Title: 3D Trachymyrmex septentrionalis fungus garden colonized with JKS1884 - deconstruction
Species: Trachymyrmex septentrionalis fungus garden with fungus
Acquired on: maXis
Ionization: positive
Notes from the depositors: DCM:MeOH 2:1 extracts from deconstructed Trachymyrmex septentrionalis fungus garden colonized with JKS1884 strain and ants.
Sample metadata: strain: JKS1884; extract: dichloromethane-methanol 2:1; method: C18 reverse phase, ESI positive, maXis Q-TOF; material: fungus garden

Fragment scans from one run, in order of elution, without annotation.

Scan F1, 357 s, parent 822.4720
[
128.0714=6
256.1292=100
257.1140=34
271.1273=13
284.1588=8
341.2162=7
342.2014=6
369.2122=85
370.1994=37
371.2006=5
384.2134=5
454.2642=44
455.2533=26
456.2538=5
]

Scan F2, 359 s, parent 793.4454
[
128.0726=5
169.0986=9
257.1130=89
258.1153=16
268.1652=19
328.1851=12
353.2183=18
356.1810=100
357.1833=17
441.2329=50
442.2397=14
]

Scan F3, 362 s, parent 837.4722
[
142.0869=10
257.1125=9
270.1436=4
271.1282=100
272.1311=12
284.1597=15
356.2170=14
369.2115=16
370.1991=8
383.2265=6
384.2116=87
385.2142=19
455.2487=6
469.2634=53
470.2673=13
]

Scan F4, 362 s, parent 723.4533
[
201.1594=19
211.1442=15
215.1754=23
257.1128=74
271.1283=67
284.1599=30
324.2271=51
369.2121=88
370.1971=100
371.2001=19
384.2115=65
409.2795=95
410.2825=24
455.2487=96
456.2517=24
469.2643=61
470.2687=14
692.4337=26
]

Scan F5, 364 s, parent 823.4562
[
128.0710=7
257.1128=100
258.1161=13
284.1598=14
342.2018=17
369.2125=17
370.1965=98
371.1999=20
455.2494=58
456.2528=15
]

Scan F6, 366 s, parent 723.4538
[
211.1440=13
215.1750=26
257.1128=87
258.1160=11
271.1281=27
284.1595=23
324.2268=35
342.2026=15
369.2122=61
370.1976=100
371.1990=22
384.2108=15
409.2801=53
410.2835=14
455.2489=82
456.2526=23
469.2646=12
692.4329=13
]

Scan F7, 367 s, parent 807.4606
[
142.0879=11
169.0974=6
257.1134=24
258.1168=6
268.1651=25
270.1419=14
271.1283=83
272.1322=13
324.2244=6
342.2047=14
353.2159=21
356.1793=12
369.2123=9
370.1960=100
371.1990=17
372.2018=5
455.2476=49
456.2531=12
]

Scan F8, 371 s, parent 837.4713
[
142.0873=11
257.1125=6
266.1495=4
271.1279=100
272.1316=14
284.1595=14
356.2168=13
369.2119=19
370.2008=8
384.2117=94
385.2144=19
455.2477=5
469.2645=64
470.2676=16
]

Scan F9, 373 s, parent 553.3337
[
101.0728=15
128.0712=12
214.1560=5
256.1288=100
257.1316=15
341.2183=4
369.2122=26
370.2127=5
]

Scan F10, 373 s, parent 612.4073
[
183.1495=41
184.1525=6
201.1592=15
211.1439=100
212.1475=19
296.1962=84
297.1997=16
310.2110=6
324.2267=57
325.2307=20
381.2484=27
382.2505=9
409.2794=23
410.2816=10
509.3093=7
610.3740=22
610.8716=22
612.4069=13
]

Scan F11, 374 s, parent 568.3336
[
102.0566=11
114.0926=8
142.0867=30
215.1389=7
243.1339=8
271.1280=100
272.1308=13
356.2177=5
384.2122=19
385.2152=6
]

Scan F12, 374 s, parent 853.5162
[
256.1278=24
296.1972=24
355.1970=52
381.2487=36
384.2121=15
440.2503=75
441.2523=24
442.2646=15
469.2678=19
509.3071=17
568.3093=12
612.4089=100
613.4091=34
653.3627=52
654.3660=21
724.4027=24
809.4526=29
810.4544=12
]

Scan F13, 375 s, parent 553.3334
[
101.0723=9
128.0703=13
142.0882=5
214.1537=8
228.1335=4
256.1286=100
256.2990=11
257.1309=17
257.3037=5
271.1230=5
341.2197=7
369.2100=21
370.2172=6
468.2776=5
]

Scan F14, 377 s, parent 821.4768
[
142.0867=11
169.0968=5
268.1649=19
271.1281=100
272.1312=14
353.2171=16
356.2172=12
384.2119=87
385.2148=17
469.2645=57
470.2676=14
]

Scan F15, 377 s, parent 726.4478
[
142.0862=9
201.1596=32
257.1123=7
268.1664=8
271.1279=100
272.1310=13
353.2172=17
356.2179=13
370.1952=13
384.2113=100
385.2148=20
409.2804=8
455.2488=12
469.2645=93
470.2682=22
631.4150=86
632.4171=31
645.4312=6
]

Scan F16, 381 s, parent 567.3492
[
101.0727=13
114.0912=8
142.0862=19
214.1560=10
242.1501=12
256.1273=6
270.1438=100
271.1464=14
383.2281=21
384.2300=5
]

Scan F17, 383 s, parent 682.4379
[
103.0414=31
201.1225=29
236.1994=37
245.1853=51
256.1299=41
264.1958=100
270.1447=58
282.2047=45
292.2272=40
323.2340=57
333.2173=54
351.2284=57
351.2616=31
361.2489=29
402.2387=38
420.2495=75
438.2601=51
679.4031=38
]

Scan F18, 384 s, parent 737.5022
[
185.0936=3
211.1469=3
229.1905=2
257.1129=3
266.1475=2
271.1277=19
272.1305=2
284.1611=3
324.2267=4
369.2123=6
370.2117=3
383.2228=2
384.2111=7
409.2762=4
455.2599=1
467.3205=1
469.2682=5
737.5009=100
]

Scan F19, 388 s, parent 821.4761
[
102.0561=5
142.0865=11
169.0976=6
257.1130=9
268.1651=18
271.1279=100
272.1312=14
353.2170=14
356.2163=12
370.1969=9
384.2115=75
385.2153=16
455.2488=6
469.2651=46
470.2684=11
]

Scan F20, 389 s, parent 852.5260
[
256.1281=48
296.1963=50
355.1959=100
381.2482=78
382.2546=26
426.2705=26
440.2483=91
441.2554=24
454.2676=64
509.3079=32
612.4088=72
613.4104=19
626.4224=91
627.4263=41
653.3619=46
667.3766=41
724.3963=24
809.4512=29
]

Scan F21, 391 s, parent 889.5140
[
256.1268=11
296.1938=12
369.2139=20
440.2480=14
454.2638=36
455.2674=10
582.3221=10
648.4037=45
649.4097=19
660.4095=11
662.4147=11
681.3939=23
682.3878=15
837.4792=10
838.4842=9
887.0018=15
887.5098=9
889.5175=100
]

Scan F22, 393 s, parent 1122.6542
[
256.1294=8
355.1961=28
356.2006=5
369.2106=7
454.2651=100
455.2672=25
582.3236=18
583.3245=5
681.3930=76
682.3953=27
683.3972=6
752.4299=30
753.4315=15
837.4841=35
838.4869=16
924.5106=6
1122.6536=8
]

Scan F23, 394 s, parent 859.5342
[
256.1289=20
296.1964=24
355.1972=49
381.2500=37
426.2708=19
440.2498=79
441.2521=20
454.2661=27
509.3091=22
568.3103=16
626.4232=100
627.4248=37
650.4227=13
667.3769=63
668.3799=26
738.4152=25
823.4683=27
824.4696=11
]

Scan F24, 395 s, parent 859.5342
[
256.1295=22
296.1959=25
355.1966=55
356.1982=12
381.2487=37
426.2708=16
440.2499=33
454.2642=69
455.2707=16
509.3093=20
626.4224=100
627.4254=33
650.4222=11
667.3765=49
668.3793=19
738.4160=20
823.4681=27
824.4710=11
]

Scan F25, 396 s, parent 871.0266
[
256.1297=36
296.1950=34
355.1973=64
369.2116=56
381.2493=39
440.2504=41
442.2664=24
454.2653=100
468.2819=59
509.3097=22
612.4107=49
626.4248=68
640.4418=33
648.4058=51
667.3787=55
681.3942=42
823.4678=26
837.4836=22
]

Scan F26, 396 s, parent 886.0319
[
256.1283=26
296.1967=24
355.1982=49
369.2125=27
377.3189=25
440.2511=67
441.2540=19
454.2636=44
468.2835=23
544.3602=28
545.3633=19
648.4056=78
649.4094=27
662.4227=100
663.4283=29
667.3766=47
681.3864=35
682.3978=20
]

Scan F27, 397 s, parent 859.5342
[
256.1297=24
296.1959=31
355.1956=57
356.1944=12
381.2499=38
426.2678=19
440.2509=21
454.2657=100
455.2670=27
509.3083=19
612.4078=12
626.4243=96
627.4233=36
667.3763=45
668.3763=17
738.4140=12
823.4723=22
824.4714=12
]

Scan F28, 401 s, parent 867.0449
[
256.1285=20
296.1961=19
355.1976=51
381.2495=24
426.2710=17
454.2646=100
455.2677=28
509.3081=16
582.3246=13
626.4242=72
627.4252=27
648.4078=11
650.4216=10
653.4006=10
681.3931=44
682.3942=14
752.4319=14
837.4854=16
]

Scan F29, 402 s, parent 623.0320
[
211.1442=5
289.9423=6
296.1965=8
331.9527=10
351.9596=8
353.9536=5
393.9716=18
413.9768=12
415.9722=14
455.9875=17
457.9850=7
475.9939=22
477.9877=37
540.0061=94
541.0098=12
558.0177=30
559.0190=4
623.0314=100
]

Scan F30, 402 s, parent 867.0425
[
256.1275=31
296.1965=31
327.2030=11
355.1955=57
369.2149=23
381.2467=36
426.2697=19
454.2644=100
455.2693=26
468.2790=16
509.3076=19
626.4224=74
627.4250=27
650.4250=12
681.3904=44
682.3954=23
752.4327=13
837.4872=17
]

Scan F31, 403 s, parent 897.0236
[
369.2160=36
435.2790=15
437.1902=29
437.3028=13
437.3572=27
454.2651=19
468.2823=28
483.2996=16
484.3102=14
598.3564=13
634.3820=18
635.3829=16
695.4014=28
696.3986=13
893.5073=19
894.0242=13
894.5013=22
897.0226=100
]

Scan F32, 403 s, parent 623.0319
[
211.1426=6
289.9423=8
296.1951=10
331.9533=13
351.9591=10
353.9548=5
393.9699=23
413.9757=13
415.9725=13
455.9870=19
457.9836=6
475.9933=22
477.9886=42
478.9854=5
540.0060=100
541.0072=13
558.0175=36
623.0314=100
]

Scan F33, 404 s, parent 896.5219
[
256.1311=17
270.1433=16
296.1968=15
310.2099=14
341.2138=13
355.1947=15
369.2156=20
437.1931=16
437.3623=21
454.2684=32
468.2805=33
648.4026=24
662.4197=22
663.4174=14
681.3881=19
893.5160=20
894.5191=15
896.5269=100
]

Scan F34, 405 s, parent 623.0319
[
211.1435=7
289.9411=6
296.1956=7
331.9525=11
351.9616=8
353.9535=5
393.9704=21
413.9776=13
415.9732=13
455.9873=19
457.9824=6
475.9938=21
477.9897=36
478.9865=5
540.0070=100
541.0100=12
558.0175=30
623.0331=98
]

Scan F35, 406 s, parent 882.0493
[
256.1292=27
270.1432=15
296.1973=26
355.1955=17
369.2109=56
381.2496=35
437.3595=27
442.2658=24
454.2656=36
468.2811=100
469.2840=34
509.3059=22
626.4219=74
627.4246=27
648.4056=22
681.3933=18
695.4111=35
696.4086=20
]

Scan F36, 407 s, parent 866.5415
[
256.1292=30
296.1961=37
355.1970=50
369.2144=47
370.2141=17
381.2491=31
395.2640=19
426.2697=26
440.2501=34
454.2639=100
455.2672=27
468.2807=26
509.3120=17
626.4226=75
627.4228=25
640.4404=46
667.3733=26
681.3953=39
]

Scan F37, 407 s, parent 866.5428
[
256.1298=26
296.1986=41
355.1967=37
369.2151=52
381.2487=44
426.2674=26
440.2499=26
454.2625=66
468.2805=56
509.3096=39
626.4191=100
627.4265=36
640.4421=21
667.3674=24
681.3924=57
682.4031=22
752.4297=21
837.4942=21
]

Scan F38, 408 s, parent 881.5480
[
256.1279=25
296.1966=45
355.1952=43
369.2110=46
381.2496=29
383.2224=27
442.2678=19
454.2683=68
455.2704=18
468.2811=100
469.2756=18
509.3055=17
626.4277=63
627.4233=26
648.4006=45
649.4112=20
681.3875=25
695.4077=30
]

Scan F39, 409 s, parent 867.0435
[
270.1457=23
296.1963=20
369.2126=52
370.2139=11
381.2491=42
426.2722=22
454.2657=100
455.2696=28
468.2791=13
509.3114=25
582.3288=18
626.4240=93
627.4248=32
650.4200=13
681.3938=49
682.4008=22
752.4371=17
837.4800=18
]

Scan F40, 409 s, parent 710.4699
[
173.1310=32
201.1238=23
245.1859=57
264.2307=25
270.1442=66
271.1489=18
284.3281=16
288.1508=20
292.2264=100
293.2315=25
310.2379=42
351.2665=36
361.2495=49
379.2601=46
430.2715=36
448.2810=80
449.2838=17
466.2920=53
]

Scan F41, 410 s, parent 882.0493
[
270.1452=22
296.1957=12
369.2120=52
370.2155=10
381.2495=22
442.2656=14
468.2815=100
469.2830=26
509.3065=13
596.3384=8
626.4241=74
627.4260=25
666.4213=8
669.3932=10
695.4086=37
696.4126=18
766.4492=11
851.5002=14
]

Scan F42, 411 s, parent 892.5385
[
246.1782=11
270.1452=24
296.1949=23
369.2124=49
370.2189=13
381.2462=12
449.2999=9
468.2813=100
469.2860=30
596.3489=10
626.4258=9
648.4037=84
649.4103=29
695.4045=40
696.4132=19
766.4437=7
851.4988=12
852.5144=8
]

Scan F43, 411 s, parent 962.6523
[
136.0747=8
183.1585=7
233.1074=7
284.3253=8
368.1508=8
372.0543=7
449.2914=9
465.2978=21
479.2766=11
509.2646=12
509.3028=7
519.3070=7
541.2513=7
546.2749=7
553.3346=8
758.5013=13
759.4883=6
962.6563=100
]

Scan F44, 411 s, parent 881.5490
[
270.1436=34
296.1928=13
369.2115=53
370.2150=13
381.2479=27
383.2260=16
442.2649=18
454.2641=28
468.2794=100
469.2831=25
626.4224=72
627.4252=27
640.4387=23
681.3929=21
682.4013=11
695.4105=43
696.4089=14
851.4935=14
]

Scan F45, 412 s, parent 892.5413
[
228.1729=17
270.1451=26
296.2014=22
310.2176=17
369.2124=72
383.2288=25
454.2691=34
467.3128=30
468.2804=100
469.2827=41
596.3450=17
648.4056=84
649.4018=43
662.4240=50
681.3990=37
695.4105=59
696.4189=20
851.4879=26
]

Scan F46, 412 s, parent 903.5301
[
197.0845=4
284.2891=4
284.3290=100
285.3316=15
296.1971=6
381.2500=4
439.2987=4
467.3132=6
468.2796=6
903.5300=13
]

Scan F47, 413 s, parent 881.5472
[
270.1433=51
296.1966=24
369.2121=54
381.2486=34
383.2253=29
384.2306=19
442.2644=25
454.2639=65
468.2815=100
469.2828=20
509.3124=14
523.3254=15
626.4249=57
627.4229=35
640.4296=34
681.3945=30
695.4117=42
851.5035=16
]

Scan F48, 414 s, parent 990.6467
[
120.0815=2
195.0952=1
291.1474=1
337.2735=1
341.2063=1
377.2446=2
449.1909=1
481.2823=2
627.3528=1
744.4346=1
744.4966=11
745.4993=7
746.5099=2
877.5572=1
930.6099=4
931.6317=3
988.6349=5
990.6481=100
]

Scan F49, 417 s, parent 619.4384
[
269.9358=3
289.9427=4
291.9384=3
331.9522=9
351.9602=6
353.9538=4
373.9648=3
393.9706=14
413.9742=8
415.9732=11
455.9862=12
457.9829=4
475.9952=16
477.9896=29
540.0057=75
541.0112=5
558.0163=25
619.4397=100
]

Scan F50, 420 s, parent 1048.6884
[
179.1046=2
183.1107=2
204.0987=2
235.1079=2
258.2310=2
293.2112=2
475.3033=2
519.2573=5
525.3443=2
544.3377=2
626.2461=2
664.2937=2
690.4174=2
693.4193=2
758.5109=6
759.5177=5
945.6419=3
1048.6921=100
]

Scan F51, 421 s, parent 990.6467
[
497.2703=1
498.2796=1
519.2595=16
520.2623=3
744.5007=7
745.5074=3
930.6259=1
931.6184=1
988.6365=1
990.6472=100
]

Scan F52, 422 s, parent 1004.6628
[
363.1716=1
419.2322=1
475.2996=1
497.2746=1
519.2564=1
531.2804=1
758.5145=8
759.5173=3
760.5224=1
944.6396=3
945.6450=2
946.6475=1
1002.6533=2
1004.6634=100
]

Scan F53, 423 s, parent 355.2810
[
296.3306=47
297.3325=9
338.3768=100
339.3814=16
355.2815=39
]

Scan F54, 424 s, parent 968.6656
[
213.1960=8
255.1696=20
256.1700=7
270.2185=14
340.2584=29
341.2623=8
346.2587=14
368.2538=92
369.2574=22
453.3070=99
454.3098=24
497.2793=11
510.3279=100
511.3304=28
516.3622=7
623.4125=25
624.4138=9
722.5140=8
]

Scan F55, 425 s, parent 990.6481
[
519.2609=4
520.2565=1
617.4011=1
744.4989=7
745.5072=3
746.5074=1
930.6229=2
931.6255=1
988.6417=1
990.6469=100
]

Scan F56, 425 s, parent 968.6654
[
241.1573=10
255.1716=21
270.2187=14
286.2381=9
326.2409=10
340.2599=26
346.2551=19
354.2379=39
368.2538=56
369.2594=20
453.3048=100
454.3032=31
459.3425=9
497.2770=34
510.3282=84
511.3290=24
623.4111=23
722.5151=12
]

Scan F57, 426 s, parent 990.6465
[
161.0904=1
235.1037=1
259.1529=1
296.1890=1
369.2085=1
377.3403=1
378.3187=1
497.3132=1
509.3055=1
512.2556=1
519.2605=6
532.3127=1
744.4966=6
745.5032=5
930.6310=2
931.6433=2
988.6395=1
990.6496=100
]

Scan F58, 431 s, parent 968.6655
[
213.1953=10
255.1700=20
270.2174=21
286.2372=6
340.2591=30
341.2593=7
346.2582=12
368.2534=100
369.2555=23
453.3064=85
454.3099=23
459.3406=7
510.3279=88
511.3318=24
516.3633=9
623.4109=19
624.4171=7
722.5176=12
]

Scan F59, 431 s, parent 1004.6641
[
758.5135=4
759.5198=2
944.6372=1
945.6456=1
1002.6433=1
1004.6646=100
]

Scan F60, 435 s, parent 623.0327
[
287.9486=5
289.9417=7
331.9538=9
351.9597=8
373.9629=5
393.9700=21
413.9755=9
415.9712=12
455.9866=19
457.9817=5
475.9911=19
477.9869=34
478.9851=5
540.0059=92
541.0063=13
558.0165=31
559.0193=4
623.0308=100
]
